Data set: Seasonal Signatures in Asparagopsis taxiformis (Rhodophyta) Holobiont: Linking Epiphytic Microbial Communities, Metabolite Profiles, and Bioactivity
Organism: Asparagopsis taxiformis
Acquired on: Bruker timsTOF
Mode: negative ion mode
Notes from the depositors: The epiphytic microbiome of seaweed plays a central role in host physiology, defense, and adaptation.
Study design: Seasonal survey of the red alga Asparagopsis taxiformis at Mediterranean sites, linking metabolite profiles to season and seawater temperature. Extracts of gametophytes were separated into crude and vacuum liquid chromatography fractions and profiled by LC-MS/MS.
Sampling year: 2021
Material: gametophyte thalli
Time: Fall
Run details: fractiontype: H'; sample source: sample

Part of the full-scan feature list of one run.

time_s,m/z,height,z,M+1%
805,198.937,1.4e3,-,-
811,304.902,1.3e3,-,-
812,436.843,2.0e3,-,-
813,246.930,2.0e3,-,-
814,394.851,2.0e3,-,-
814,458.826,1.3e3,-,-
815,347.887,1.4e3,-,-
818,204.971,1.5e3,-,-
818,612.797,1.4e3,-,-
819,376.907,1.6e3,-,-
820,328.881,2.3e3,-,-
820,166.957,1.9e3,-,-
821,718.315,1.2e3,-,-
822,407.016,2.1e3,-,-
822,512.981,1.8e3,-,-
822,270.943,1.7e3,-,-
822,341.045,1.5e3,-,-
825,355.150,2.7e3,-,-
827,456.834,1.7e3,-,-
828,416.842,2.8e3,-,-
828,506.832,2.6e3,-,-
829,612.796,1.6e3,-,-
829,184.968,1.4e3,-,-
830,222.915,2.3e3,-,-
830,288.888,1.4e3,-,-
831,195.906,1.3e3,-,-
832,284.867,1.7e3,-,-
833,392.855,1.3e3,-,-
833,246.942,1.2e3,-,-
834,209.155,2.4e3,-,-
834,352.863,2.2e3,-,-
834,286.891,2.0e3,-,-
834,156.921,1.4e3,-,-
837,244.906,2.8e3,-,-
838,310.935,1.5e3,-,-
839,206.155,2.9e3,-,-
839,246.898,2.2e3,-,-
839,180.926,1.6e3,-,-
840,171.139,2.1e3,-,-
843,305.216,2.9e3,-,-
843,178.903,2.4e3,-,-
843,118.927,1.6e3,-,-
850,339.200,2.4e3,-,-
850,469.239,1.3e3,-,-
853,473.282,2.9e3,-,-
854,188.905,1.6e3,-,-
855,236.105,1.4e3,-,-
858,172.843,2.4e3,-,-
858,997.609,1.8e3,-,-
858,240.079,1.5e3,-,-
859,327.179,1.7e3,-,-
859,221.067,1.5e3,-,-
861,443.141,1.9e3,-,-
861,116.962,1.3e3,-,-
861,116.972,1.1e3,-,-
862,919.442,1.7e3,-,-
864,100.934,2.5e3,-,-
865,677.549,2.7e3,-,-
865,449.294,1.5e3,-,-
866,409.265,2.9e3,-,-
866,519.390,2.8e3,-,-
866,467.231,2.2e3,-,-
866,937.588,1.7e3,-,-
866,807.525,1.6e3,-,-
867,419.151,2.1e3,-,-
867,343.268,1.9e3,-,-
867,233.154,1.2e3,-,-
868,533.351,2.8e3,-,-
868,429.247,2.5e3,-,-
868,465.224,1.4e3,-,-
869,375.293,2.6e3,-,-
869,307.196,1.8e3,-,-
869,700.324,1.5e3,-,-
869,687.577,1.3e3,-,-
869,520.392,1.2e3,-,-
870,213.186,2.4e3,-,-
870,641.572,2.0e3,-,-
871,312.291,2.3e3,-,-
871,325.311,1.8e3,-,-
871,261.060,1.5e3,-,-
871,678.551,1.5e3,-,-
871,587.339,1.3e3,-,-
872,701.593,2.1e3,-,-
872,617.482,2.0e3,-,-
873,534.354,1.3e3,-,-
873,216.833,1.2e3,-,-
874,468.289,1.9e3,-,-
874,690.283,1.5e3,-,-
874,475.385,1.4e3,-,-
875,299.045,1.2e3,-,-
876,154.947,2.7e3,-,-
876,221.067,1.7e3,-,-
876,702.596,1.0e3,-,-
878,679.547,1.3e3,-,-
879,156.955,1.5e3,-,-
880,719.318,1.7e3,-,-
883,883.556,1.6e3,-,-
886,823.536,1.3e3,-,-
886,469.238,1.2e3,-,-
